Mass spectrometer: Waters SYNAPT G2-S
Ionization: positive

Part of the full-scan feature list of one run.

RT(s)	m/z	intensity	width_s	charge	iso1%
563	665.498	1.4e3	12	-	-
564	854.635	2.4e3	35	1	55
564	637.393	1.7e3	8	-	-
564	632.439	1.4e3	24	-	-
564	582.484	1.3e3	29	-	-
565	582.495	1.6e3	20	-	-
565	711.502	1.2e3	8	-	-
566	904.694	2.5e3	8	-	-
566	962.745	1.9e3	31	-	-
567	1023.782	1.2e3	41	-	-
569	1010.769	1.4e3	46	-	-
569	651.408	1.2e3	9	-	-
571	666.553	2.8e3	47	1	51
571	429.226	1.6e3	29	-	-
571	737.536	1.4e3	20	-	-
571	818.615	1.4e3	8	-	-
571	1091.699	1.3e3	16	-	-
572	723.540	1.6e3	33	-	-
572	610.526	1.4e3	24	-	-
572	656.531	1.3e3	21	-	-
573	728.588	1.8e3	26	-	-
573	810.667	1.7e3	45	-	-
573	679.497	1.4e3	35	2	72
574	799.558	1.9e3	3	-	-
574	694.520	1.9e3	35	-	-
575	777.544	2.8e3	4	-	-
576	733.518	4.0e3	4	2	65
576	755.532	3.2e3	4	2	62
576	598.490	2.7e3	4	-	-
577	711.505	3.7e3	4	2	79
577	711.444	1.9e3	16	-	-
577	963.741	1.7e3	13	-	-
577	973.664	1.6e3	17	-	-
577	769.546	1.4e3	16	-	-
577	419.374	1.4e3	23	-	-
578	689.491	5.0e3	5	2	50
578	524.453	1.8e3	56	-	-
578	449.383	1.6e3	4	-	-
578	405.359	1.3e3	19	-	-
579	667.479	4.9e3	7	2	54
579	388.394	3.9e3	8	1	36
579	724.043	1.3e3	30	-	-
580	645.465	3.8e3	12	2	78
580	623.452	3.3e3	10	2	60
581	601.439	2.7e3	13	-	-
581	679.439	1.9e3	5	-	-
581	920.684	1.4e3	16	-	-
582	579.426	2.0e3	15	-	-
583	557.412	1.8e3	24	-	-
583	535.400	1.4e3	20	-	-
587	781.584	1.3e3	14	-	-
589	693.455	5.4e3	4	1	37
589	688.497	5.0e3	5	-	-
589	1031.718	1.5e3	8	-	-
589	653.461	1.4e3	6	-	-
590	1018.727	1.5e3	13	-	-
591	788.604	1.4e3	28	-	-
591	810.645	1.4e3	9	-	-
592	744.568	1.3e3	10	-	-
595	612.507	1.7e3	6	-	-
